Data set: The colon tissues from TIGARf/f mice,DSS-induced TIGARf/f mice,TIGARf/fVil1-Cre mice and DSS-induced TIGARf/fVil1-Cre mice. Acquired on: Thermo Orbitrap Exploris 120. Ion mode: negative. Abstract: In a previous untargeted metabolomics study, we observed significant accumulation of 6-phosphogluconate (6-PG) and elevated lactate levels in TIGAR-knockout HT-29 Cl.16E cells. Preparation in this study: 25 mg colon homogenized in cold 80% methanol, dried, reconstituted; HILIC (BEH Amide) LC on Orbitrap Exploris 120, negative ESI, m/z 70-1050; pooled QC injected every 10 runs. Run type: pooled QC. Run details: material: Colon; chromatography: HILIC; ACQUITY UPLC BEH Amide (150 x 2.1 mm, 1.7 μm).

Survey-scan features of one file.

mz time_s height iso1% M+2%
73.030 565 1.3e5 - -
112.923 565 5.7e4 - -
112.999 565 4.3e4 - -
103.004 565 3.2e4 - -
101.061 567 7.2e4 - -
71.014 567 5.9e4 - -
99.006 567 5.2e4 - -
74.025 567 3.5e4 - -
135.042 567 1.2e5 - -
80.002 567 8.3e4 - -
112.015 567 7.4e4 - -
109.016 567 6.0e4 - -
94.981 568 1.9e5 - -
101.024 568 1.6e5 - -
109.016 568 4.8e4 - -
73.030 569 1.3e5 - -
155.002 569 6.5e4 - -
76.970 569 4.6e4 - -
146.959 569 3.6e4 - -
101.061 570 6.9e4 - -
98.025 570 5.7e4 - -
78.959 570 3.1e5 - -
116.929 570 2.6e5 - -
101.024 570 1.5e5 - -
73.030 570 1.3e5 - -
95.025 570 3.6e4 - -
127.001 570 3.4e4 - -
133.014 570 1.5e5 - -
112.015 571 7.2e4 - -
109.016 571 6.4e4 - -
92.025 571 6.2e4 - -
95.025 571 3.8e4 - -
103.004 571 3.6e4 6 -
145.027 571 5.3e4 - -
76.970 571 4.9e4 - -
146.959 571 3.7e4 - -
73.030 572 1.3e5 - -
89.024 573 2.9e5 - -
96.020 573 1.6e5 - -
80.002 573 8.1e4 - -
